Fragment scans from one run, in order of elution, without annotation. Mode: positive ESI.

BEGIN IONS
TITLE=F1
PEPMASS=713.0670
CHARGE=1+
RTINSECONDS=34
88.0636 12
177.0435 90
179.0406 98
181.0375 23
232.0439 8
283.0497 38
285.0465 100
287.0436 55
289.0407 8
336.0529 16
338.0500 56
339.0485 5
340.0474 46
342.0455 10
END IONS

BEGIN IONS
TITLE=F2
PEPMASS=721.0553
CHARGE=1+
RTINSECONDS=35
88.0635 13
90.0605 12
177.0433 16
179.0407 81
181.0376 100
183.0343 25
285.0466 21
287.0436 79
289.0405 96
291.0377 36
340.0473 23
342.0446 55
344.0415 38
346.0388 12
END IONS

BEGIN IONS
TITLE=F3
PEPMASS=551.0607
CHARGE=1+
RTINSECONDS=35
88.0638 16
177.0437 100
179.0407 86
181.0377 15
283.0492 66
285.0465 91
287.0435 40
336.0535 31
338.0498 69
340.0482 42
END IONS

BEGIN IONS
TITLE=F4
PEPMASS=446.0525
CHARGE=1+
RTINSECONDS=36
88.0635 21
90.0610 6
134.1295 6
135.8560 7
149.8578 5
160.1107 5
177.0436 53
179.0406 100
181.0381 25
285.0458 25
287.0443 13
338.0511 20
340.0474 9
END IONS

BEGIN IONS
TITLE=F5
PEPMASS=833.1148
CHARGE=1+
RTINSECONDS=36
127.0502 37
243.0974 100
244.1002 8
260.1228 16
285.0465 9
338.0498 8
340.0477 7
711.0699 8
END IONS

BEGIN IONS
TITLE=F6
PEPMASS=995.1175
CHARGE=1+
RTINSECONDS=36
127.0505 33
243.0976 100
244.1011 5
260.1235 24
313.1267 14
319.8460 4
338.0510 7
713.0697 7
715.0629 6
717.0620 4
END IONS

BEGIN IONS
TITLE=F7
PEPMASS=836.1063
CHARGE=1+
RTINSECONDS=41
127.0500 44
243.0973 100
244.1014 7
260.1236 16
285.0470 8
338.0492 5
340.0451 6
715.0655 6
END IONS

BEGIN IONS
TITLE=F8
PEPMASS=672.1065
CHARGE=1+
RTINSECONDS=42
110.8931 5
127.0501 67
177.0435 7
179.0409 7
184.0520 4
197.1295 4
243.0974 100
283.0490 10
285.0460 17
287.0435 5
338.0485 10
375.4039 6
625.4250 4
632.7184 4
END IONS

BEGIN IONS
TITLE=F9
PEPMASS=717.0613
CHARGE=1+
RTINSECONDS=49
88.0636 10
177.0435 42
179.0406 100
181.0376 60
183.0347 9
283.0495 11
285.0465 60
287.0436 95
289.0405 48
291.0381 7
338.0499 20
340.0475 50
342.0446 40
344.0416 9
END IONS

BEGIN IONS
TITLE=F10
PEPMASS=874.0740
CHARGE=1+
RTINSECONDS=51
177.0438 70
179.0408 71
283.0482 34
285.0464 67
287.0440 52
336.0532 30
338.0500 77
339.0473 37
340.0475 100
342.0446 31
391.0554 37
392.0503 31
393.0509 63
446.0538 24
END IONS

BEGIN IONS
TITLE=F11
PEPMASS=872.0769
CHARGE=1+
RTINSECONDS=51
177.0435 74
179.0401 59
283.0499 35
285.0473 78
287.0436 26
336.0533 42
338.0499 100
339.0475 36
340.0466 72
391.0547 53
392.0535 41
393.0514 42
444.0586 24
446.0544 25
END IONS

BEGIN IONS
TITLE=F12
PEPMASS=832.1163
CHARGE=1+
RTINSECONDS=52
127.0499 39
177.0443 5
243.0975 100
260.1232 11
338.0499 13
340.0483 5
711.0710 4
END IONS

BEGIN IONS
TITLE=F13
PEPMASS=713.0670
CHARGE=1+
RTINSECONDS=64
88.0636 11
177.0436 84
179.0406 96
181.0377 24
230.0462 5
232.0441 7
283.0496 42
285.0465 100
287.0436 58
289.0409 7
336.0536 15
338.0500 54
340.0478 47
342.0442 10
END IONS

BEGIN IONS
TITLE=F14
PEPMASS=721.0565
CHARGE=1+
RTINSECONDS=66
90.0607 6
177.0438 6
179.0405 75
181.0377 91
183.0351 27
232.0438 4
285.0465 17
287.0435 74
289.0406 100
291.0385 35
340.0464 25
342.0450 54
344.0407 35
END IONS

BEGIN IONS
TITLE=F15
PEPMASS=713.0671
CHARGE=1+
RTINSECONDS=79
88.0636 10
177.0435 84
179.0405 91
181.0375 22
232.0435 9
283.0493 36
285.0464 100
287.0435 54
289.0409 8
336.0530 13
338.0499 58
339.0480 5
340.0476 44
342.0443 9
END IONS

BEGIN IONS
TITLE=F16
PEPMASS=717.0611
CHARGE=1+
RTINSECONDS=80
88.0635 8
90.0606 8
177.0435 41
179.0406 100
181.0375 54
183.0344 7
283.0500 10
285.0465 59
287.0436 89
289.0404 44
338.0499 21
340.0475 49
342.0444 39
344.0412 11
END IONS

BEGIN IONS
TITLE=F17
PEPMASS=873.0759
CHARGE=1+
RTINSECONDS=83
177.0435 79
179.0407 72
283.0503 33
285.0465 80
287.0434 44
336.0533 34
338.0496 100
339.0488 39
340.0473 100
342.0445 27
391.0534 54
392.0520 42
393.0503 53
446.0539 32
END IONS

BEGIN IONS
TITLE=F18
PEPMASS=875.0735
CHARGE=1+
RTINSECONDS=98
177.0436 56
179.0406 89
181.0373 37
285.0468 63
287.0441 65
336.0529 26
338.0495 86
339.0480 34
340.0476 100
342.0434 45
393.0493 59
394.0483 29
395.0471 31
446.0547 34
END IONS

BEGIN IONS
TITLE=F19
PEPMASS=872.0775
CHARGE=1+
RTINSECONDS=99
177.0435 58
179.0406 52
283.0492 40
285.0463 61
287.0435 26
336.0524 47
338.0501 100
339.0486 22
340.0478 58
391.0534 56
392.0514 33
393.0508 36
444.0580 21
446.0535 25
END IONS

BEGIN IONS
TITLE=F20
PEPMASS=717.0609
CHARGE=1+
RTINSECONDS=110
88.0635 9
90.0607 7
177.0434 40
179.0405 100
181.0375 57
232.0436 8
283.0492 11
285.0464 55
287.0436 92
289.0405 44
338.0500 21
340.0475 49
342.0446 39
344.0411 8
END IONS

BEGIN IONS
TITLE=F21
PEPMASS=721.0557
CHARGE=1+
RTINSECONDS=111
88.0638 6
90.0608 5
177.0440 11
179.0408 80
181.0375 91
183.0346 35
285.0472 18
287.0434 88
289.0406 100
291.0376 36
340.0489 25
342.0438 63
344.0426 38
346.0381 14
END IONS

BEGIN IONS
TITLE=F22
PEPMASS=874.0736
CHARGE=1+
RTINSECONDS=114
177.0435 63
179.0404 78
181.0376 34
283.0506 33
285.0462 66
287.0435 52
336.0529 26
338.0496 100
339.0490 37
340.0479 86
342.0438 29
391.0539 35
393.0493 59
446.0531 29
END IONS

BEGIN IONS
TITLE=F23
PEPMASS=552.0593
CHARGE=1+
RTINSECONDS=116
88.0638 11
136.0619 63
153.0410 23
177.0436 100
179.0404 88
181.0378 14
268.1032 48
283.0494 50
285.0465 93
287.0440 57
336.0534 29
338.0496 82
340.0475 52
342.0442 25
END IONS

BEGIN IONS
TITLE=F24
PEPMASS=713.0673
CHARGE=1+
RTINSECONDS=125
88.0635 10
177.0435 93
179.0406 98
181.0376 20
230.0464 5
232.0441 10
283.0496 44
285.0464 100
287.0435 59
289.0398 7
336.0527 17
338.0499 57
340.0477 50
342.0451 9
END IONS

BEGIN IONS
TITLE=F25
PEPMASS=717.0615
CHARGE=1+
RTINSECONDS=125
88.0635 8
90.0606 8
177.0435 40
179.0406 100
181.0376 59
234.0405 7
283.0500 8
285.0466 60
287.0437 96
289.0406 47
338.0500 20
340.0476 48
342.0446 42
344.0420 10
END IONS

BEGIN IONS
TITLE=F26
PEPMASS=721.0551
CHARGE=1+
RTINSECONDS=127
90.0607 17
177.0435 13
179.0407 87
181.0375 100
183.0341 25
234.0411 13
285.0470 16
287.0435 72
289.0406 97
291.0381 36
340.0472 27
342.0441 54
344.0421 40
346.0377 10
END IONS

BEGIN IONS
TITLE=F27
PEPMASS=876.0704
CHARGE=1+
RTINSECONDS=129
177.0434 47
179.0410 69
181.0375 32
285.0465 52
287.0438 45
289.0402 27
338.0494 67
339.0486 35
340.0477 100
341.0466 29
342.0439 53
393.0492 54
394.0475 22
395.0511 31
END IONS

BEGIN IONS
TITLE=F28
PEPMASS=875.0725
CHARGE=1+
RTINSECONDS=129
177.0435 52
179.0403 64
181.0378 30
283.0501 24
285.0464 58
287.0435 51
289.0412 24
338.0497 85
340.0475 100
342.0454 33
392.0510 25
393.0508 48
394.0498 27
395.0461 24
END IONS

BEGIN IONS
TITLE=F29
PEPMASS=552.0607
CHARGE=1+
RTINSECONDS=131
88.0639 7
136.0619 100
165.8092 4
177.0434 71
179.0405 73
181.0378 8
268.1035 62
283.0500 40
285.0469 73
287.0430 48
289.0416 8
336.0525 20
338.0498 51
340.0483 36
END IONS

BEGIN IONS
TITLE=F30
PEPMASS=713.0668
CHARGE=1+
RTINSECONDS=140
88.0635 10
177.0435 90
179.0406 97
181.0374 22
232.0437 10
283.0495 44
285.0465 100
287.0436 58
289.0407 5
336.0532 15
338.0499 55
339.0477 5
340.0475 45
342.0443 9
END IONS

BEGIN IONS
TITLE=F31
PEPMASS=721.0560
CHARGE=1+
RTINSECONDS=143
88.0634 13
90.0608 14
177.0439 16
179.0407 76
181.0376 97
183.0347 26
234.0407 4
285.0446 15
287.0436 69
289.0405 100
291.0371 31
340.0479 26
342.0441 54
344.0415 35
END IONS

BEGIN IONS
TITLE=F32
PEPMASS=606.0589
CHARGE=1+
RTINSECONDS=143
177.0434 66
179.0405 100
181.0377 27
283.0494 35
285.0464 86
287.0439 59
289.0401 14
336.0530 18
338.0503 50
340.0466 56
342.0449 7
391.0541 7
393.0505 15
446.0539 7
END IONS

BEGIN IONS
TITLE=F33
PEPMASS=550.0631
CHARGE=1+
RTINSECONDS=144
88.0639 10
136.0611 5
177.0434 100
179.0410 48
230.0459 6
247.0734 5
283.0499 86
285.0465 74
287.0432 11
336.0541 41
338.0505 58
340.0463 10
529.6420 5
END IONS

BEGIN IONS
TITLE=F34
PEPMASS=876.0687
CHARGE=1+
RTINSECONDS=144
177.0434 39
179.0404 62
181.0377 32
285.0467 66
287.0436 54
289.0405 22
338.0495 54
339.0483 28
340.0477 100
342.0446 50
391.0527 26
393.0511 39
394.0509 36
395.0473 29
END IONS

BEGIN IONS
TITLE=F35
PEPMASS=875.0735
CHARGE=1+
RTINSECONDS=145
177.0434 52
179.0406 78
181.0377 32
283.0491 27
285.0464 62
287.0433 52
338.0499 83
339.0496 34
340.0473 100
342.0448 42
392.0526 26
393.0508 61
394.0488 30
446.0533 30
END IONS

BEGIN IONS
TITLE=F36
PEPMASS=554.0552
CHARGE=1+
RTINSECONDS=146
88.0635 12
177.0439 72
179.0405 100
181.0373 54
183.0364 6
283.0486 27
285.0470 90
287.0436 92
289.0399 39
338.0497 55
340.0469 71
342.0442 31
393.0531 6
END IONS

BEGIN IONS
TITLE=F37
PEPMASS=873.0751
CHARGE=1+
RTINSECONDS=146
177.0434 61
179.0405 66
283.0492 33
285.0464 70
287.0434 40
336.0527 30
338.0497 100
339.0486 41
340.0471 85
342.0446 22
391.0538 34
392.0535 33
393.0505 49
446.0532 25
END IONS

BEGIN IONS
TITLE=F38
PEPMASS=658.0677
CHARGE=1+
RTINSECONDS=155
88.0636 5
133.0861 6
177.0435 100
179.0402 57
232.0446 10
283.0500 44
285.0472 73
287.0433 21
336.0530 12
338.0501 47
340.0473 33
398.4043 6
432.4138 6
600.3769 6
END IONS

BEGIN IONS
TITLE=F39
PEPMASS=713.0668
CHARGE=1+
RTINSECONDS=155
88.0636 12
177.0435 85
179.0406 98
181.0376 21
232.0434 8
283.0494 43
285.0464 100
287.0436 58
289.0410 7
336.0532 18
338.0499 61
339.0483 5
340.0475 47
342.0450 9
END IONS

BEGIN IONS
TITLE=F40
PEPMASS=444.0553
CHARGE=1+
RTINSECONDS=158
88.0639 24
114.1490 5
177.0436 100
179.0410 52
230.7457 5
283.0500 26
285.0463 32
287.0442 10
296.9400 5
323.1786 4
336.0579 5
338.0496 9
340.0468 8
END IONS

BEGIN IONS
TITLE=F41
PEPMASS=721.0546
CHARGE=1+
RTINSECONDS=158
88.0638 7
90.0607 9
177.0438 13
179.0405 84
181.0376 92
183.0349 21
234.0412 8
285.0464 20
287.0437 70
289.0405 100
291.0375 35
340.0482 24
342.0446 52
344.0410 39
END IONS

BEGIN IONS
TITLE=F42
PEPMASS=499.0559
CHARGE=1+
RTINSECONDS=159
88.0636 34
147.9977 5
149.8698 4
177.0437 65
179.0405 100
181.0379 15
283.0518 5
285.0466 21
287.0448 8
338.0509 9
END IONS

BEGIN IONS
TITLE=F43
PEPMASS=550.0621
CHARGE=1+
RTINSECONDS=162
88.0638 11
152.0566 4
177.0434 100
179.0406 54
181.0379 5
230.0481 4
283.0494 69
285.0463 75
287.0437 19
336.0526 40
338.0496 51
340.0485 20
389.0594 5
391.0534 4
END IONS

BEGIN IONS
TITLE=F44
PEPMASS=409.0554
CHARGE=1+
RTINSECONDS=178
112.0506 41
152.0566 8
207.9918 90
208.9941 8
223.9870 17
239.9826 5
241.9529 7
251.9815 100
252.9825 11
269.9919 8
END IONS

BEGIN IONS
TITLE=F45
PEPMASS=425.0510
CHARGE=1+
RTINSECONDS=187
112.0505 7
152.0568 8
207.9918 100
208.9938 10
223.9866 30
239.9811 7
251.9815 94
252.9837 11
269.9916 10
308.0074 8
338.0179 6
384.0231 7
END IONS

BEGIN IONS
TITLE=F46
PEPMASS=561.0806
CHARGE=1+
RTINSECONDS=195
112.0507 51
183.9799 6
201.9466 15
219.9580 17
277.0128 100
278.0131 11
409.0569 27
END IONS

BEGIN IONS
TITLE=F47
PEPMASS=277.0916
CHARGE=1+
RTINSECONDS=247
132.0066 31
132.9906 16
150.0175 6
156.0067 15
173.0333 100
174.0356 6
191.0437 46
192.0429 4
214.0597 5
219.0389 21
END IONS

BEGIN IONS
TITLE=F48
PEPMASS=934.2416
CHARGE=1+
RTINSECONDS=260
383.9676 6
400.9731 6
439.0064 9
440.0115 17
441.0156 7
457.0132 17
475.0244 17
493.0356 27
604.0855 17
622.0961 100
623.0983 32
640.1054 55
641.1063 17
804.0240 5
END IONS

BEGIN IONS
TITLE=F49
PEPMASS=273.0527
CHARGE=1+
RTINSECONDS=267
86.0965 99
188.0375 25
204.0304 39
232.0272 100
250.0377 6
END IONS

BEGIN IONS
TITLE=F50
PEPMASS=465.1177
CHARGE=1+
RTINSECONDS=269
176.0659 100
177.0695 6
329.1423 16
397.1301 12
END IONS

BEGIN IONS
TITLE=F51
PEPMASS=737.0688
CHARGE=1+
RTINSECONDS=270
90.9767 5
176.0659 100
177.0693 8
226.9517 6
312.0397 9
329.1421 20
397.1301 39
398.1330 8
END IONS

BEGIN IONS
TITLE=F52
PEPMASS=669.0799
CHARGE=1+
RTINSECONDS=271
176.0659 100
177.0696 7
312.0393 4
329.1424 18
397.1300 31
398.1323 5
END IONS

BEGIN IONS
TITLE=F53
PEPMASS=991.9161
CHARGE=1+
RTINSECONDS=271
158.9645 5
176.0659 100
177.0694 6
226.9514 11
244.0533 4
312.0400 65
313.0439 7
448.0156 10
482.2201 4
516.0027 13
END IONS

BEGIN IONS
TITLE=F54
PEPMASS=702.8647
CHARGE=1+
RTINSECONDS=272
90.9767 39
158.9642 55
176.0659 27
226.9517 100
227.9550 6
294.9384 5
362.9266 17
430.9140 6
482.2210 5
END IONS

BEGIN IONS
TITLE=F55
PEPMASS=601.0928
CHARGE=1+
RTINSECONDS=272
176.0659 100
177.0695 7
329.1421 17
397.1300 29
398.1340 5
END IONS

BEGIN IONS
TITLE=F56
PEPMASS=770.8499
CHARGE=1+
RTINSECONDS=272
90.9767 34
158.9642 46
176.0660 32
226.9518 100
227.9553 4
294.9376 5
329.1425 5
362.9267 21
430.9142 11
482.2195 8
END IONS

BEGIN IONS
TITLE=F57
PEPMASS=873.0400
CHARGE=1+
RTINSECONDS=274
176.0659 100
177.0692 6
192.0401 9
194.0221 9
312.0406 15
329.1433 15
397.1299 34
398.1337 7
END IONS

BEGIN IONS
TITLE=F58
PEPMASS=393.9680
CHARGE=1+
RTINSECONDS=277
106.9507 7
122.9246 100
190.9122 7
225.9704 14
242.0191 13
257.9930 59
258.9961 8
END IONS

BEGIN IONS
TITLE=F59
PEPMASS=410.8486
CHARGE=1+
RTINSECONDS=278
122.9246 100
190.9121 18
192.0399 14
206.8861 7
208.0140 11
257.9930 12
258.9963 8
259.9910 11
END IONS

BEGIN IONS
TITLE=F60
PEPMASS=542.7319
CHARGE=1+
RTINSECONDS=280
122.9246 100
206.8861 72
290.8472 19
END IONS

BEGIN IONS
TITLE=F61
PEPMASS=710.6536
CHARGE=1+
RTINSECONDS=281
122.9246 100
206.8859 79
208.0147 6
290.8469 56
END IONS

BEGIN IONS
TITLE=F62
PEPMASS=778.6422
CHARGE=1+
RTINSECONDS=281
79.9669 4
122.9246 100
151.9843 5
206.8861 79
274.8731 21
290.8474 62
591.0950 5
END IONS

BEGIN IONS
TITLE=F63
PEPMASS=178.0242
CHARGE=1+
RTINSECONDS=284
88.0215 9
91.0543 14
119.0492 62
121.0648 100
178.0239 77
END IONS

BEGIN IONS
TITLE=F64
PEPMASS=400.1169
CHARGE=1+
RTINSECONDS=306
116.0706 25
172.0056 4
239.0479 15
240.2324 15
257.0584 17
285.0528 100
285.0823 5
286.0551 16
303.1941 4
END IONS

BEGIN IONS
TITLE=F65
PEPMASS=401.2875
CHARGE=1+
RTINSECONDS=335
195.8340 6
213.2657 6
225.1717 13
288.2040 22
401.2878 100
END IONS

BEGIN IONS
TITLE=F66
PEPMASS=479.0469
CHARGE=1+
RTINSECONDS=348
112.0995 55
134.0444 6
162.0089 6
172.0294 12
174.0089 7
217.0271 8
229.9984 8
243.0059 7
258.0297 10
302.0192 100
303.0236 22
346.0097 84
347.0154 38
END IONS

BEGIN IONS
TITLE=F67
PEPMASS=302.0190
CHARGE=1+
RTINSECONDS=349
99.0916 4
112.0995 100
162.0084 6
172.0296 5
174.0083 5
217.0276 21
229.9984 7
261.0147 4
302.0189 20
END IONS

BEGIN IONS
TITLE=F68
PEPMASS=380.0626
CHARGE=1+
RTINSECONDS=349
112.0996 26
172.0289 9
258.0293 4
302.0189 67
303.0228 13
346.0097 100
347.0121 15
END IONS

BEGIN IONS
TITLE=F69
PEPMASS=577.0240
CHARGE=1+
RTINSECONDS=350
112.0999 27
172.0286 7
302.0189 54
303.0210 8
346.0100 100
347.0148 38
426.7579 5
474.9022 5
498.5403 5
564.6974 4
END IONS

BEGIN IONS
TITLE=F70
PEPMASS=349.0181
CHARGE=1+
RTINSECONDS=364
112.0998 12
159.0064 12
187.0012 10
190.0514 32
199.0492 17
207.9758 12
215.0326 11
233.0432 74
234.0450 12
259.0223 14
261.0380 32
305.0274 54
306.0273 17
349.0180 100
END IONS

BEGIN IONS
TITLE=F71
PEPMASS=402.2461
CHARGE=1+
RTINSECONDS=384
86.0966 9
112.0873 6
115.0869 9
129.1026 11
147.1126 7
175.1189 13
199.8404 5
211.2067 5
274.1870 6
288.2043 7
322.3506 6
402.2440 100
END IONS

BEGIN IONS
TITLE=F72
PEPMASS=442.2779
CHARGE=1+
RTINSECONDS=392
112.0872 7
116.0705 7
211.1547 21
239.1515 6
244.1661 11
349.8169 5
354.3148 6
421.8257 6
442.2760 100
END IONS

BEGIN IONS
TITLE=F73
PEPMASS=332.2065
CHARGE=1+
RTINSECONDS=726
111.0227 10
149.0598 100
150.0631 15
167.1059 10
169.0867 13
275.1095 76
332.2072 15
END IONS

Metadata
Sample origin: Homo sapiens
Instrument: Q Exactive
Preparation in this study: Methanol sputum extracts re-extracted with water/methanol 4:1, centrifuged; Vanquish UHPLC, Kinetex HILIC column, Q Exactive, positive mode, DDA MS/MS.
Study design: Sputum methanol extracts from cystic fibrosis patients treated with tobramycin were analysed by HILIC LC-MS/MS to detect tobramycin and its metabolites. Some patients had Aspergillus reads in oxygen experiments and others did not. Each patient has five replicate injections.
Material: sputum
Extract: methanol, then water/methanol 4:1
Method: HILIC positive DDA Q Exactive
Treatment: tobramycin
Clinical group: cystic fibrosis
Project: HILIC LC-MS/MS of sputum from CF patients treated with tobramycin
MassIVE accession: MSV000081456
